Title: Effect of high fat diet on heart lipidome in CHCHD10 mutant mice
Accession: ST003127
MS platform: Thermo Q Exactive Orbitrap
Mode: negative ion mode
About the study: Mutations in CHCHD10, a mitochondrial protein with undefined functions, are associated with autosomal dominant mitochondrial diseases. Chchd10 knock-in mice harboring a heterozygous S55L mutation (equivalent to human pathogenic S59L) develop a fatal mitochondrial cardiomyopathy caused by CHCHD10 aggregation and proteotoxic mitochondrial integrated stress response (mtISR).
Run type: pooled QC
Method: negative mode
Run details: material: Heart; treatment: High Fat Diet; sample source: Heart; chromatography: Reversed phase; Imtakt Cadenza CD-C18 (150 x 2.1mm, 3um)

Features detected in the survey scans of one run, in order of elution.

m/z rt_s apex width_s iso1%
669.6238 1348 7.5e5 7 22
1433.9487 1348 3.2e5 7 93
685.6108 1348 2.9e5 7 52
729.6366 1348 2.5e5 7 46
1496.1623 1348 2.1e5 8 89
747.4794 1348 1.8e5 7 129
702.6173 1348 1.0e5 6 38
481.1620 1348 9.4e4 10 -
1545.9774 1349 7.8e5 6 100
748.6072 1349 2.4e5 5 47
1496.1217 1349 1.8e5 7 -
1369.9170 1349 1.7e5 6 85
453.2872 1349 1.6e5 15 -
960.8060 1349 1.6e5 4 -
689.0048 1349 1.2e5 30 -
1015.7918 1349 9.2e4 7 -
223.0280 1349 9.0e4 7 -
658.5937 1349 8.8e4 5 45
974.8229 1349 8.5e4 5 -
379.2685 1350 7.3e5 23 -
634.6122 1350 3.6e5 7 -
635.6150 1350 2.5e5 6 23
1056.8003 1350 2.4e5 8 -
794.5965 1350 2.0e5 5 57
763.6034 1350 1.7e5 6 64
946.7895 1350 1.5e5 5 81
1525.9907 1350 1.3e5 6 -
377.2728 1350 1.3e5 50 -
309.1708 1350 9.6e4 17 -
1493.9449 1351 6.0e5 4 94
988.7747 1351 2.1e5 4 52
1166.9916 1351 1.0e5 36 -
1443.9293 1352 2.4e5 4 83
759.7597 1352 1.6e5 10 44
1425.9629 1352 2.7e5 9 -
1057.8046 1352 1.9e5 5 -
236.1053 1352 1.6e5 18 -
294.1788 1352 1.2e5 19 -
1063.7934 1352 9.4e4 6 -
380.2717 1353 1.6e5 28 -
1128.8131 1353 9.4e4 4 -
664.6241 1353 1.5e5 6 -
779.5983 1354 4.8e5 5 47
1548.9970 1354 2.1e5 17 -
710.4707 1354 1.5e5 5 -
1487.9190 1354 1.3e5 2 -
481.3318 1354 1.1e5 3 -
735.4791 1355 2.0e5 5 -
473.2824 1355 1.8e5 13 -
289.0562 1355 1.4e5 7 -
665.6204 1356 5.6e5 8 -
361.8725 1356 2.4e5 5 33
215.0100 1356 3.7e5 240 -
361.9943 1357 8.5e5 9 43
362.2452 1357 8.2e5 9 -
1453.9861 1357 7.8e5 7 -
1449.8179 1357 6.2e5 9 176
362.1188 1357 2.0e5 9 -
735.9805 1357 2.0e5 7 -
1450.1204 1357 9.1e5 9 -
1106.6934 1357 8.6e5 6 -
1107.1988 1357 3.7e5 5 -
1449.4271 1357 3.7e5 10 76
1432.9368 1357 2.3e5 9 -
361.7417 1357 9.2e4 6 -
1448.2065 1358 9.0e5 9 84
1446.5528 1358 2.7e5 9 128
748.9878 1359 3.1e5 5 -
1366.9791 1359 2.9e5 475 -
1485.9131 1359 2.6e5 8 70
1418.9241 1359 1.0e5 12 -
736.4868 1359 9.6e5 5 72
1118.1968 1359 3.0e5 4 70
1390.8816 1359 1.9e5 7 -
748.4861 1361 2.3e5 5 -
1032.8002 1361 1.8e5 7 104
233.1541 1362 2.3e5 6 -
749.4913 1362 2.1e5 6 -
833.4648 1362 1.9e5 3 -
1435.9658 1364 8.9e5 9 94
682.6352 1364 5.2e5 7 51
678.6404 1364 3.3e5 9 -
1008.8007 1364 1.7e5 5 -
1039.7948 1364 5.5e5 7 76
648.6269 1364 4.9e5 5 55
720.6514 1364 3.0e5 12 60
638.5710 1364 9.9e4 7 -
684.6068 1365 5.3e5 8 60
652.6251 1365 3.6e5 8 45
1438.9752 1365 1.9e5 7 -
1473.7851 1365 1.7e5 4 -
776.4335 1365 1.4e5 5 -
340.2026 1365 1.2e5 11 -
1153.8243 1365 1.1e5 3 -
1049.3032 1365 1.1e5 3 -
1519.9588 1365 1.1e5 3 101
1461.9785 1365 5.3e5 6 79
679.6429 1365 1.6e5 6 -
1566.9627 1365 1.6e5 5 -
1550.0034 1365 1.5e5 7 -
1467.9840 1365 1.0e5 3 -
1013.7787 1366 4.0e5 6 58
294.1786 1366 1.3e5 3 -
1400.9569 1367 1.7e5 9 -
854.5918 1367 1.0e5 5 -
767.5438 1367 9.6e4 4 -
610.5613 1367 8.8e4 13 -
1371.9311 1367 8.3e4 5 -
481.1615 1368 1.7e5 14 -
581.5260 1368 1.5e5 8 -
832.6066 1368 1.2e5 2 -
479.1610 1368 1.2e5 6 -
859.6909 1368 1.4e5 2 -
1452.4433 1368 1.3e5 6 -
633.8851 1368 1.0e5 5 -
362.4977 1369 3.4e5 9 -
1451.8336 1369 2.4e5 10 -
1420.9383 1369 1.4e5 3 -
1451.1323 1370 5.7e5 8 56
1487.9312 1370 1.2e5 13 -
1449.7355 1370 3.0e5 9 114
1451.1730 1371 7.0e5 9 58
1456.9744 1371 3.6e5 9 -
362.7488 1371 3.4e5 9 -
1266.9858 1371 2.5e5 216 -
1452.2286 1371 1.8e5 5 -
363.0003 1371 1.3e5 7 -
737.4945 1371 9.1e5 6 92
725.9912 1371 3.9e5 5 -
1481.9820 1371 3.0e5 8 112
802.8099 1371 1.7e5 5 -
1449.5246 1371 1.4e5 7 -
1488.9327 1371 1.3e5 6 -
236.1049 1372 2.0e5 9 -
309.1704 1372 1.2e5 5 -
1450.8346 1373 4.3e5 9 -
833.4734 1373 2.5e5 20 -
1527.0122 1373 8.1e5 17 -
1455.9739 1373 4.7e5 9 -
740.6774 1373 1.8e5 5 -
369.0014 1373 1.3e5 7 -
801.8072 1374 2.1e5 11 -
481.3318 1374 1.4e5 8 -
697.6547 1374 6.6e5 7 28
1437.9789 1375 5.1e5 10 95
1411.9683 1375 1.5e5 10 92
713.6411 1375 1.1e5 4 -
859.6913 1375 9.4e4 7 -
1522.9788 1375 8.6e4 9 -
708.6513 1375 9.0e5 8 50
1420.9386 1375 1.1e5 5 -
859.4897 1376 1.1e5 2 -
1528.0202 1376 5.4e5 15 70
695.9949 1377 3.0e5 73 -
473.2823 1377 2.5e5 8 -
380.2722 1377 1.6e5 268 -
294.1793 1377 1.2e5 212 -
1431.9714 1378 2.3e5 11 92
885.5506 1378 2.6e5 2 -
453.2872 1378 1.7e5 55 -
831.5951 1378 1.2e5 5 -
834.4762 1378 1.2e5 8 -
407.2814 1378 1.1e5 23 -
666.6397 1378 1.0e5 5 69
804.5770 1378 9.2e4 5 -
1407.9703 1378 6.8e5 8 93
1433.9856 1378 4.2e5 15 -
791.5429 1378 1.2e5 3 -
459.3266 1378 9.1e4 19 -
1373.9498 1379 1.9e5 10 -
1490.0143 1379 1.4e5 7 93
1457.9840 1380 4.6e5 17 -
690.0049 1380 3.5e5 91 -
363.0012 1380 1.2e5 10 -
696.9918 1380 9.9e4 76 -
689.0052 1381 1.8e5 51 -
1224.8933 1381 1.4e5 8 -
363.2527 1381 1.2e5 11 -
1199.8832 1381 3.0e5 8 41
1434.9905 1382 3.6e5 14 -
1374.9507 1382 1.4e5 7 -
1121.2187 1382 1.4e5 4 77
1225.8957 1382 1.4e5 7 -
1478.8572 1382 1.1e5 8 -
223.0276 1382 8.6e4 4 -
725.9959 1383 4.9e5 7 11
1458.9887 1383 4.8e5 12 -
1451.8042 1383 3.6e5 6 94
1198.8771 1383 3.0e5 8 -
1451.8439 1383 2.7e5 5 81
726.4978 1383 2.1e5 5 -
1478.8190 1383 1.7e5 9 -
1479.2064 1383 1.2e5 9 -
1041.8091 1383 1.1e5 6 -
1551.9156 1383 1.1e5 4 -
1483.9992 1384 6.9e5 9 91
739.0034 1384 2.1e5 8 56
794.6216 1384 2.6e5 8 -
1065.9957 1384 1.4e5 216 -
826.5597 1386 1.2e5 4 -
